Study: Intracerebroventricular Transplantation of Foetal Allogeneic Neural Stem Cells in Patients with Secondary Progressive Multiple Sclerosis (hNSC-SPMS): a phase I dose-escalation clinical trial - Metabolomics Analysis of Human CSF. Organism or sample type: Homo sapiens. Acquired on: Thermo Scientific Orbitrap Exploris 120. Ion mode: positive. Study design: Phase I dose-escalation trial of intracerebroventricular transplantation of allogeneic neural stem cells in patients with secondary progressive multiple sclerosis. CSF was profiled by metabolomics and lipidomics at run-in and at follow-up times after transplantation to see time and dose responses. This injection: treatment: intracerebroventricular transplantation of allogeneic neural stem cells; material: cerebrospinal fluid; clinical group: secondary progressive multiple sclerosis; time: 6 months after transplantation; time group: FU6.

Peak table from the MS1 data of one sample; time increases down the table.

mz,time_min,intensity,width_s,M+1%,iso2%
69.9937,3.81,2.4e5,3,-,-
187.9813,3.81,2.4e5,2,-,-
249.9572,3.81,2.3e5,3,-,-
398.3407,3.81,2.2e5,3,-,-
521.1183,3.81,2.2e5,4,-,-
120.5257,3.81,2.1e5,2,-,-
143.9969,3.81,2.1e5,2,-,-
300.9207,3.81,2.0e5,5,-,-
312.9429,3.81,1.9e5,1,-,-
272.9024,3.81,1.8e5,2,-,-
409.8201,3.81,1.6e5,2,-,-
169.9773,3.82,5.0e5,3,-,-
188.0004,3.82,4.5e5,2,-,-
122.9640,3.82,3.6e5,5,-,-
119.5139,3.82,3.4e5,4,-,-
261.4654,3.82,3.0e5,2,-,-
407.7557,3.82,2.5e5,2,-,-
121.0234,3.82,2.4e5,2,-,-
129.9790,3.82,2.3e5,5,-,-
131.0319,3.82,2.2e5,2,-,-
177.9813,3.82,2.2e5,4,-,-
427.2976,3.82,2.2e5,3,-,-
174.9989,3.82,2.1e5,2,-,-
160.9696,3.82,2.1e5,3,-,-
206.0175,3.82,2.1e5,3,-,-
119.5154,3.82,2.1e5,3,-,-
154.4857,3.82,2.0e5,2,-,-
303.9041,3.82,2.0e5,4,-,-
121.9580,3.82,1.9e5,6,-,-
70.9914,3.82,1.9e5,2,-,-
147.9704,3.82,1.8e5,4,-,-
70.0126,3.82,1.7e5,3,-,-
591.0691,3.82,1.6e5,2,-,-
206.0142,3.82,1.6e5,3,-,-
133.9745,3.82,1.5e5,5,-,-
298.0819,3.82,1.4e5,3,-,-
263.9087,3.82,1.4e5,3,-,-
77.5003,3.82,1.3e5,2,-,-
104.5072,3.82,6.8e5,3,-,-
200.0005,3.82,6.5e5,3,-,-
420.2900,3.82,5.0e5,2,-,-
175.4918,3.82,4.8e5,2,-,-
117.5301,3.82,4.4e5,5,-,-
434.8073,3.82,3.9e5,2,56,-
153.9485,3.82,3.5e5,2,-,-
172.9775,3.82,3.5e5,5,-,-
201.9910,3.82,3.4e5,4,-,-
259.0286,3.82,3.0e5,4,-,-
96.9608,3.82,2.8e5,2,-,-
299.8790,3.82,2.7e5,1,-,-
297.8799,3.82,2.7e5,2,-,-
115.5163,3.82,2.6e5,3,-,-
130.9583,3.82,2.6e5,2,-,-
114.5189,3.82,2.5e5,2,-,-
91.0277,3.82,2.5e5,2,-,-
169.9603,3.82,2.3e5,1,-,-
67.9958,3.82,2.2e5,4,-,-
140.9811,3.82,2.2e5,3,-,-
433.8191,3.82,2.0e5,1,-,-
104.0084,3.82,2.0e5,3,-,-
297.0368,3.82,1.9e5,4,-,-
222.0324,3.82,1.8e5,3,-,-
234.4595,3.82,1.4e5,3,-,-
152.0470,3.82,1.3e5,3,-,-
137.0001,3.82,1.3e5,4,-,-
364.7978,3.82,1.2e5,2,-,-
336.9097,3.83,6.8e5,2,-,-
175.9804,3.83,6.4e5,2,-,-
105.0164,3.83,5.6e5,5,-,-
200.9957,3.83,5.6e5,4,-,-
295.8830,3.83,5.1e5,2,-,-
151.9497,3.83,5.1e5,2,-,-
213.9461,3.83,4.4e5,3,-,-
157.9738,3.83,3.8e5,3,-,-
129.5357,3.83,3.8e5,4,-,-
113.5184,3.83,3.7e5,2,-,-
433.7992,3.83,3.5e5,3,-,-
407.8197,3.83,2.9e5,4,-,-
334.0467,3.83,2.6e5,3,-,-
340.9055,3.83,2.6e5,2,-,-
313.9289,3.83,2.4e5,3,-,-
313.8936,3.83,2.2e5,2,-,-
103.0110,3.83,1.7e5,3,-,-
384.3249,3.83,1.5e5,2,-,-
290.9129,3.83,1.2e5,2,-,-
196.0168,3.83,6.8e5,5,-,-
302.9162,3.83,6.6e5,4,-,-
234.1320,3.83,6.3e5,5,41,-
108.0231,3.83,6.2e5,5,-,-
119.5230,3.83,4.9e5,5,-,-
183.9822,3.83,4.9e5,3,-,-
248.1476,3.83,4.2e5,4,34,-
155.9873,3.83,3.8e5,2,-,-
137.0375,3.83,3.7e5,3,-,-
150.9958,3.83,3.2e5,6,-,-
630.1928,3.83,2.9e5,2,-,-
108.0151,3.83,2.8e5,4,-,-
131.0217,3.83,2.8e5,2,-,-
196.9936,3.83,2.6e5,2,-,-
239.2369,3.83,2.5e5,5,-,-
